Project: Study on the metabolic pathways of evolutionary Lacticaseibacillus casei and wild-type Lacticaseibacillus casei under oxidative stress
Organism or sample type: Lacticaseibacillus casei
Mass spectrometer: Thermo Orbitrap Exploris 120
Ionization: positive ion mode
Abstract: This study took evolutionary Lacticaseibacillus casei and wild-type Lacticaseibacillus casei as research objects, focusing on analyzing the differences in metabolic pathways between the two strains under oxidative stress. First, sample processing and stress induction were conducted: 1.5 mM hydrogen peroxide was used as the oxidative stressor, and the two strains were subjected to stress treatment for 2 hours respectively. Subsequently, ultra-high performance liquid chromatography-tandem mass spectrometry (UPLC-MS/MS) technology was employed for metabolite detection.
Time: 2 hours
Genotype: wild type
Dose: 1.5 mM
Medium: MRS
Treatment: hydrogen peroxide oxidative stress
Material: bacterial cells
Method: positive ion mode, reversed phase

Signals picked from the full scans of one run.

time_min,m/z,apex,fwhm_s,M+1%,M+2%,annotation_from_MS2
0.62,134.045,4.8e7,3,4,-,Aspartic acid; C4H7NO4 [M+H]+
0.62,84.044,2.4e7,1,5,-,C4H6NO+
0.62,176.103,1.7e7,2,6,-,
0.62,74.060,1.7e7,2,5,-,
0.62,220.082,1.6e7,2,10,-,
0.62,148.060,5.1e8,3,5,1,
0.62,266.123,1.5e8,2,12,2,C10H20NO7+
0.62,120.066,1.3e8,3,5,-,C4H10NO3+
0.62,252.108,5.4e7,2,11,2,C9H18NO7+
0.62,234.097,5.2e7,2,12,-,
0.62,102.055,3.5e7,2,6,-,
0.62,162.112,1.5e7,2,8,-,
0.63,166.053,1.4e8,2,6,6,
0.63,130.050,5.5e7,3,5,-,
0.63,342.139,7.8e7,3,12,3,
0.64,118.086,3.7e8,2,6,-,
0.64,310.113,6.1e7,2,12,3,
0.64,114.066,3.8e7,2,4,-,
0.64,282.118,2.6e7,3,13,-,C10H20NO8+
0.64,328.106,2.5e7,3,15,-,C11H22NO8S+
0.64,290.076,2.0e7,3,25,-,
0.64,235.165,1.5e7,2,10,-,C10H23N2O4+
0.64,86.060,2.3e7,1,-,-,C4H8NO+
0.64,129.066,1.8e7,2,6,-,C5H9N2O2+
0.65,205.082,5.1e7,2,7,2,
0.65,261.037,4.2e7,3,9,2,
0.65,209.103,1.8e7,2,11,-,C9H13N4O2+
0.65,132.077,1.8e7,2,-,-,Creatine; C4H9N3O2 [M+H]+
0.65,98.984,1.6e8,3,-,-,
0.65,147.076,4.9e7,2,6,-,C5H11N2O3+
0.66,182.048,8.1e7,2,6,4,
0.66,244.129,3.2e7,2,12,-,
0.66,116.071,5.9e8,2,0,-,
0.66,214.130,5.7e7,2,9,-,C8H16N5O2+
0.66,117.074,3.2e7,2,3,-,
0.66,365.105,2.9e7,2,14,4,
0.66,70.065,2.8e7,2,5,-,
0.67,145.108,1.6e7,2,-,-,
0.68,200.139,2.3e7,2,10,-,C9H18N3O2+
0.69,176.092,5.5e7,1,8,-,C7H13NO4 [M+H]+
0.69,258.145,4.6e7,2,13,-,C11H20N3O4+
0.69,217.118,3.3e7,2,8,-,C9H17N2O4+
0.69,203.114,2.7e7,1,7,-,C7H15N4O3+
0.69,317.146,2.7e7,2,13,8,C12H21N4O6+
0.69,267.109,2.0e7,2,10,-,
0.69,276.119,5.1e7,2,12,16,
0.69,246.181,3.3e7,1,12,-,C11H24N3O3+
0.69,200.619,2.4e7,1,17,-,
0.69,104.071,9.6e7,2,4,-,
0.69,72.081,6.1e7,1,-,-,
0.69,348.071,2.8e7,2,12,-,
0.69,244.093,2.0e7,2,9,-,
0.69,291.479,1.7e7,1,31,-,
0.69,324.059,1.7e7,2,-,-,
0.70,187.108,4.4e7,2,6,-,
0.70,218.114,2.7e7,2,10,-,
0.70,245.113,2.0e7,2,12,-,
0.70,242.150,1.6e7,2,-,-,
0.70,274.187,1.5e7,2,-,-,
0.70,280.139,1.0e8,2,12,2,C11H22NO7+
0.70,173.092,1.0e8,2,8,-,C7H13N2O3+
0.70,270.156,4.2e7,2,11,-,C11H20N5O3+
0.70,286.151,3.3e7,2,12,4,
0.70,136.062,3.0e7,2,5,-,
0.70,262.129,2.9e7,2,12,-,
0.70,228.146,2.5e7,2,9,-,C9H18N5O2+
0.70,130.086,2.2e7,2,6,-,C6H12NO2+
0.70,343.161,2.1e7,2,16,-,C14H23N4O6+
0.70,321.172,2.1e7,2,33,-,
0.70,130.098,1.9e7,2,-,-,
0.70,285.654,1.9e7,1,-,-,
0.70,384.206,1.7e7,2,36,-,
0.70,217.129,1.6e7,2,-,-,
0.70,214.634,1.6e7,2,18,-,
0.70,219.098,1.6e7,2,-,-,
0.70,277.656,1.5e7,2,35,-,
0.71,118.086,1.0e9,3,0,-,
0.71,72.081,2.9e8,1,5,-,
0.71,235.119,1.0e8,2,13,-,Cyclo(his-pro); C11H14N4O2 [M+H]+
0.71,202.180,7.9e7,2,12,-,C11H24NO2+
0.71,119.090,5.8e7,3,8,-,
0.72,72.081,2.2e8,2,-,-,
0.76,148.060,3.5e7,5,-,-,
0.76,200.044,1.9e7,4,14,-,
0.76,258.110,1.6e7,4,9,-,C8H21NO6P+
0.79,215.016,2.9e7,6,7,2,
0.81,81.521,2.6e7,10,-,-,
0.85,72.081,3.9e7,2,-,-,
0.89,89.507,1.8e7,10,-,-,
0.91,72.081,4.7e7,2,-,-,
0.91,72.081,6.1e7,1,-,-,
0.93,219.098,1.6e7,2,8,-,C8H15N2O5+
0.93,118.086,4.2e8,2,6,1,
0.93,72.081,1.3e8,2,5,-,
0.93,224.128,1.9e7,2,14,-,C12H18NO3+
0.94,262.129,5.6e7,2,11,-,C11H20NO6+
0.94,173.092,3.3e7,2,8,-,C7H13N2O3+
0.94,201.087,1.7e7,2,8,-,C8H13N2O4+
0.95,280.139,1.9e8,2,12,2,C11H22NO7+
0.95,348.070,1.8e8,2,10,2,
0.95,364.065,9.8e7,2,11,2,
0.95,137.046,5.9e7,1,6,-,
0.95,124.039,4.5e7,2,7,-,
0.95,130.050,3.9e7,1,-,-,
0.95,175.108,2.2e7,2,9,-,C7H15N2O3+
0.95,325.043,2.1e7,2,12,-,
0.95,247.129,2.0e7,2,10,-,Val-Glu; C10H18N2O5 [M+H]+
0.95,129.018,2.0e7,2,-,-,
0.95,270.156,1.9e7,2,12,-,C11H20N5O3+
0.95,170.081,1.8e7,2,-,-,C8H11NO3 [M+H]+
0.95,230.990,1.7e7,2,8,9,
0.95,187.071,1.6e7,2,-,-,
0.95,290.135,1.5e7,2,18,-,
0.95,202.180,9.1e7,2,12,-,
0.95,215.016,7.9e7,3,7,1,
0.95,187.108,3.4e7,2,9,-,C8H15N2O3+
0.95,438.980,1.9e7,2,17,24,
0.95,437.973,1.5e7,3,-,-,
0.97,235.119,1.6e8,2,11,1,Cyclo(his-pro); C11H14N4O2 [M+H]+
0.97,148.097,1.9e7,2,6,-,C6H14NO3+
0.98,130.050,4.7e8,3,0,1,
0.98,84.044,2.7e7,3,4,-,C4H6NO+
0.98,131.053,2.6e7,3,12,-,
0.98,259.092,5.9e7,2,11,1,C10H15N2O6+
1.01,344.134,5.0e7,3,17,3,
1.01,346.055,2.2e7,6,-,-,
1.01,243.158,2.1e7,2,27,-,
1.03,260.161,2.1e7,2,12,-,
1.03,100.076,1.6e7,4,-,-,
1.04,89.507,2.1e7,7,-,-,
1.05,246.145,2.6e7,2,11,-,C10H20N3O4+
1.05,233.113,1.5e7,2,10,-,
1.05,277.656,2.2e7,2,30,-,
1.06,182.081,1.5e9,2,10,-,
1.06,165.055,1.9e8,2,10,-,
1.06,136.076,8.4e7,2,8,-,C8H10NO+
1.06,185.092,5.3e7,3,8,-,C8H13N2O3+
1.06,233.150,1.6e7,2,14,-,C10H21N2O4+
1.06,205.118,1.5e7,2,11,-,
1.08,315.166,4.5e7,2,13,-,C13H23N4O5+
1.08,254.161,1.6e7,3,11,-,
1.09,226.155,1.2e8,2,13,1,C11H20N3O2+
1.09,86.096,5.5e7,1,-,-,C5H12N+
1.09,214.634,4.1e7,2,18,-,
1.09,221.092,4.0e7,2,11,-,C11H13N2O3+
1.09,189.123,1.8e7,2,10,-,
1.11,87.100,3.3e7,1,3,-,
1.12,284.099,8.9e7,2,9,2,
1.12,137.046,5.7e7,1,7,-,
1.12,121.065,1.8e7,1,10,-,C8H9O+
1.12,132.102,2.3e9,3,0,-,C6H14NO2+
1.12,86.096,6.9e8,2,5,-,C5H12N+
1.12,133.105,1.5e8,3,2,-,
1.12,175.108,8.9e7,3,7,-,
1.13,269.088,7.3e7,2,12,2,
1.13,137.046,6.3e7,1,6,-,
1.13,219.134,1.9e7,3,11,-,
1.13,537.169,1.5e7,2,23,-,
1.13,321.172,2.8e7,3,30,-,
1.15,246.145,2.7e7,2,11,11,C10H20N3O4+
1.16,294.155,5.9e8,2,13,2,
1.16,276.144,1.5e8,2,13,2,
1.16,254.161,7.3e7,2,12,-,
1.16,185.092,4.0e7,2,10,-,C8H13N2O3+
1.16,247.129,3.8e7,2,11,-,
1.16,89.507,2.4e7,3,-,-,
1.16,229.118,2.2e7,1,10,5,C10H17N2O4+
1.16,341.685,2.1e7,2,30,-,
1.16,233.113,2.0e7,2,11,-,C9H17N2O5+
1.16,239.103,1.7e7,2,12,-,
1.16,261.144,6.2e7,2,11,-,C11H21N2O5+
1.16,303.166,1.8e7,2,13,-,C12H23N4O5+
1.18,212.103,3.9e7,2,10,-,C9H14N3O3+
1.18,195.076,2.7e7,2,11,-,C9H11N2O3+
1.19,132.102,3.2e9,3,6,-,C6H14NO2+
1.19,86.096,7.8e8,2,5,-,C5H12N+
1.20,133.105,1.6e8,1,8,-,
1.21,87.100,3.9e7,2,-,-,
1.26,89.507,3.2e7,2,-,-,
1.26,203.139,2.4e7,3,9,-,C9H19N2O3+
1.26,100.076,1.6e7,5,-,-,
1.27,215.139,6.4e7,3,11,1,C10H19N2O3+
1.29,261.145,2.9e7,3,10,-,C11H21N2O5+
1.30,155.082,1.8e8,3,7,-,C7H11N2O2+
1.30,384.206,2.3e7,7,39,-,
1.32,100.076,1.6e7,2,-,-,
1.32,189.123,6.5e7,3,9,1,
1.34,221.092,3.7e7,3,12,1,C11H13N2O3+
1.34,86.097,3.7e7,2,-,-,
1.34,203.082,1.9e7,3,13,-,C11H11N2O2+
1.35,254.161,2.1e8,4,11,1,
1.36,89.507,3.6e7,5,-,-,
1.39,89.507,3.4e7,2,-,-,
1.42,317.182,1.7e7,4,15,2,C13H25N4O5+
1.44,89.507,3.6e7,6,-,-,
1.45,100.076,1.7e7,12,-,-,
1.49,251.150,2.5e7,4,12,-,
1.54,89.507,3.9e7,6,-,-,
1.55,88.076,2.6e7,1,-,-,C4H10NO+
1.55,239.103,2.2e7,3,13,1,Gly-Tyr; C11H14N2O4 [M+H]+
1.57,88.076,4.9e7,3,4,-,C4H10NO+
1.60,246.145,3.2e7,3,12,1,
1.61,89.507,3.5e7,1,-,-,
1.64,89.507,3.6e7,2,-,-,
1.65,132.102,1.8e7,7,-,-,C6H14NO2+
1.67,199.108,3.0e7,4,11,1,
1.69,100.076,1.6e7,7,-,-,
1.69,89.507,3.6e7,3,-,-,
1.73,217.155,2.9e7,3,12,1,
1.73,215.139,1.7e7,31,-,-,Valylproline; C10H18N2O3 [M+H]+
1.77,89.507,3.5e7,1,-,-,
1.84,89.507,3.8e7,3,-,-,
1.86,89.507,4.0e7,4,-,-,
1.87,100.076,1.5e7,2,-,-,
1.92,98.512,1.6e7,6,-,-,
1.96,211.108,2.9e7,5,11,1,
1.97,183.610,2.6e7,14,19,-,
1.99,89.507,3.3e7,2,-,-,
2.04,100.076,5.0e7,4,6,-,
2.04,279.134,1.5e7,3,15,-,
2.06,328.139,6.2e7,11,17,3,
2.08,410.174,1.6e7,4,22,4,C19H28N3O5S+
2.08,166.086,2.2e9,4,10,-,C9H12NO2+
2.08,120.081,2.7e8,3,9,-,C8H10N+
2.08,245.095,2.4e7,4,13,4,C10H17N2O3S+
2.08,272.160,1.6e7,12,13,-,
2.09,286.176,1.6e7,3,14,-,C13H24N3O4+
2.12,169.097,2.4e7,5,-,-,C8H13N2O2+
2.15,89.507,3.2e7,2,-,-,
2.17,100.076,2.5e7,7,-,-,
2.17,89.507,3.7e7,1,-,-,
2.22,221.092,1.6e7,6,12,1,C11H13N2O3+
2.33,89.507,3.7e7,7,-,-,
2.34,100.076,1.6e7,13,-,-,
2.47,189.123,4.2e7,4,9,1,C8H17N2O3+
2.49,89.507,3.2e7,3,-,-,
2.53,260.160,1.6e7,4,13,1,C11H22N3O4+
2.54,89.507,3.0e7,3,0,-,
2.57,100.076,1.6e7,6,-,-,
2.59,344.182,2.3e7,5,16,2,C15H26N3O6+
2.59,100.076,1.6e7,35,-,-,
2.60,227.103,2.1e7,5,11,-,
2.61,89.507,2.6e7,2,-,-,
2.67,89.507,2.5e7,2,-,-,
2.69,343.198,3.6e7,4,17,2,C15H27N4O5+
2.73,195.123,2.4e7,3,9,-,
2.74,240.181,1.7e7,3,11,-,C10H26NO5+
2.78,242.186,1.6e7,2,14,-,C12H24N3O2+
2.79,418.722,6.6e7,3,44,-,
2.80,411.217,3.2e7,3,46,-,
2.81,189.123,1.1e8,3,9,-,C8H17N2O3+
2.84,390.212,6.2e7,2,38,-,
2.84,242.186,3.6e7,2,12,-,C12H24N3O2+
2.85,348.669,1.5e7,3,29,-,
2.85,322.672,2.1e7,2,29,-,
2.86,359.193,6.1e7,4,17,2,C15H27N4O6+
2.86,483.736,1.8e7,3,49,-,
2.86,351.183,5.8e7,2,34,-,
2.87,229.155,4.1e7,2,12,-,
2.87,327.190,2.4e7,2,33,-,
2.88,332.182,2.5e7,2,13,-,
2.89,718.824,9.5e7,2,69,-,
2.89,501.267,1.5e7,2,22,-,C21H37N6O8+
2.90,629.290,2.0e7,2,28,9,
2.90,276.171,2.0e7,2,16,-,C15H22N3O2+
2.91,589.794,2.7e7,3,65,-,
2.91,690.313,2.1e7,2,64,-,
2.91,446.735,6.1e7,2,46,-,
2.91,532.268,2.1e7,2,57,-,
2.92,471.256,2.3e7,2,21,5,C20H35N6O7+
2.92,586.270,1.9e7,2,54,-,
2.92,331.198,4.9e7,2,16,2,C14H27N4O5+
2.92,292.674,4.1e7,3,33,-,
2.93,362.709,8.1e7,2,38,-,
2.93,263.635,7.1e7,2,27,-,
2.93,254.629,4.8e7,2,26,-,
2.93,279.134,4.6e7,2,16,-,tyrosyl-proline; C14H18N2O4 [M+H]+
2.93,547.765,3.2e7,2,59,-,
2.93,446.225,2.9e7,2,-,-,
2.93,371.229,1.7e7,2,18,-,C17H31N4O5+
2.95,414.235,1.1e8,2,19,3,
2.95,666.831,5.7e7,3,82,-,
2.95,582.325,2.6e7,2,29,-,C26H44N7O8+
2.95,434.196,1.5e7,2,39,-,
2.96,345.687,1.9e7,2,37,-,
2.97,344.182,4.6e7,2,17,15,
2.98,561.762,3.0e7,3,57,-,
2.98,405.685,1.6e7,2,37,-,
2.98,246.145,1.8e7,2,12,-,
2.98,231.170,6.3e7,2,13,-,
2.98,340.180,5.0e7,2,35,-,
2.99,581.802,1.5e7,3,62,-,
2.99,247.129,2.5e7,2,11,-,C10H19N2O5+
2.99,328.192,2.0e7,2,33,-,
2.99,585.783,1.6e7,3,67,-,
3.01,739.359,1.5e7,2,114,-,
3.01,553.291,2.0e8,2,62,-,
3.01,442.266,3.5e7,2,23,4,C20H36N5O6+
3.01,276.156,1.7e7,2,11,-,C11H22N3O5+
3.01,430.230,1.5e7,3,23,-,C18H32N5O7+
3.01,775.367,1.5e7,2,84,-,
3.02,243.183,3.2e7,2,29,-,
3.02,552.231,2.5e7,2,31,-,
3.02,675.284,2.0e7,2,27,-,C27H43N6O14+
3.02,576.302,1.9e7,2,63,-,
3.02,317.664,2.9e7,3,39,-,
3.02,384.537,1.9e7,3,68,-,
3.03,270.192,3.0e7,2,14,-,
3.03,400.219,2.5e7,3,44,-,
3.03,302.196,1.5e7,2,17,-,
3.04,471.257,2.3e7,2,23,30,C20H35N6O7+
3.05,392.222,1.3e8,2,41,-,
3.05,309.666,1.2e8,2,32,-,
3.05,529.262,2.5e7,2,24,-,C22H37N6O9+
3.05,618.325,1.5e7,2,28,7,
3.05,488.235,1.5e8,2,23,4,
3.05,577.785,4.1e7,2,62,-,
3.05,602.279,1.6e7,3,-,-,
3.06,427.230,9.4e7,2,42,-,
3.06,444.246,3.9e7,3,19,3,C19H34N5O7+
3.06,229.155,1.5e8,3,13,1,
3.07,274.176,4.1e7,2,13,-,C12H24N3O4+
3.08,428.250,2.8e7,2,24,-,
3.08,376.172,2.6e7,2,15,-,
3.08,545.294,1.7e7,2,28,6,C23H41N6O9+
3.09,318.166,1.5e7,3,15,-,C13H24N3O6+
3.09,393.177,1.9e7,3,19,-,
3.10,243.183,8.1e7,2,30,-,
3.10,764.356,4.3e7,2,81,-,
3.10,414.235,2.9e7,4,20,3,C18H32N5O6+
3.10,367.150,1.8e7,3,19,-,
3.10,539.265,1.7e7,3,90,-,
3.10,531.278,2.0e7,2,26,-,C22H39N6O9+
3.11,357.214,3.0e7,2,17,-,C16H29N4O5+
3.11,231.170,2.2e7,2,12,-,
3.11,506.909,1.8e7,2,67,-,
3.11,304.151,1.8e7,2,13,-,C12H22N3O6+
3.12,102.091,2.7e7,2,6,-,C5H12NO+
3.12,239.149,4.0e7,2,27,2,C10H23O6+
3.12,430.230,4.1e7,2,21,-,C18H32N5O7+
3.12,497.272,2.8e7,2,23,4,
3.12,284.207,2.4e7,2,12,-,
3.12,247.129,2.1e7,2,11,-,C10H19N2O5+
3.13,556.309,4.7e7,2,25,5,C24H42N7O8+
3.13,256.850,3.0e7,2,48,-,
3.13,460.240,2.3e7,2,24,-,C19H34N5O8+
3.14,223.108,5.1e7,2,12,-,Glycyl-L-phenylalanine; C11H14N2O3 [M+H]+
3.14,221.170,2.2e7,2,29,-,
3.14,260.160,1.6e7,2,22,-,C11H22N3O4+
3.15,286.176,5.1e7,2,14,-,C13H24N3O4+
3.16,229.118,2.3e7,2,15,-,C10H17N2O4+
3.16,205.097,1.1e9,2,12,1,
3.16,188.071,8.7e8,2,12,-,
3.16,146.060,2.2e7,2,10,-,
3.16,843.392,2.1e7,3,76,-,
3.16,378.182,1.6e7,3,36,-,
3.17,575.280,3.0e7,3,60,-,
3.17,382.686,7.1e7,3,42,-,
3.18,200.047,1.5e9,2,10,33,C9H11ClNO2+
3.18,154.042,7.5e7,2,8,32,C8H9ClN+
3.18,256.850,4.5e7,2,56,-,
3.18,411.260,3.9e7,3,25,4,
3.18,384.772,1.7e7,2,38,-,
3.18,522.220,6.0e7,2,23,5,C23H32N5O9+
3.19,655.342,1.8e7,4,-,-,
3.20,527.283,2.8e7,2,25,-,C23H39N6O8+
3.21,441.738,2.2e7,2,49,-,
3.21,491.217,6.6e7,2,24,4,C20H35N4O8S+
3.21,508.252,2.7e7,2,27,6,
3.22,544.773,7.9e7,3,55,-,
3.22,535.252,2.9e7,2,27,7,C24H35N6O8+
3.22,542.791,2.7e7,2,48,-,
3.24,581.815,5.4e7,2,61,-,
3.25,504.262,4.4e7,2,55,-,
3.25,464.214,3.0e7,2,22,4,C21H30N5O7+
3.25,511.288,1.6e7,2,26,-,C23H39N6O7+
3.25,357.213,1.6e7,2,18,-,
3.26,300.202,3.7e7,2,14,-,C12H26O7 [M+NH4]+
3.26,328.233,3.0e7,2,16,-,
3.26,477.238,1.8e7,2,22,-,C20H37N4O7S+
3.26,283.175,3.7e7,2,13,-,
3.27,829.743,3.0e7,3,140,-,
3.27,560.293,2.6e7,2,29,21,C24H42N5O10+
3.27,644.326,2.1e7,2,28,7,C27H46N7O11+
3.27,652.300,2.0e7,2,66,-,
3.28,337.679,6.2e7,2,37,-,
3.28,674.352,3.8e7,2,35,7,
3.28,606.262,1.7e7,2,30,7,C24H40N5O13+
3.28,578.286,2.9e7,2,26,12,
3.28,601.297,2.6e7,3,21,-,
3.28,640.295,2.6e7,3,73,-,
3.29,263.139,4.8e7,3,16,-,C14H19N2O3+
3.29,705.321,2.8e7,2,33,9,C31H45N8O11+
3.30,583.304,3.6e7,3,86,-,
3.30,582.326,1.7e7,2,21,-,
3.30,366.208,1.5e7,2,43,-,
3.30,328.223,2.3e7,4,15,-,
3.30,187.144,1.5e7,3,19,-,
3.31,612.336,2.6e7,2,33,6,
3.32,455.214,2.4e7,2,24,5,C20H31N4O8+
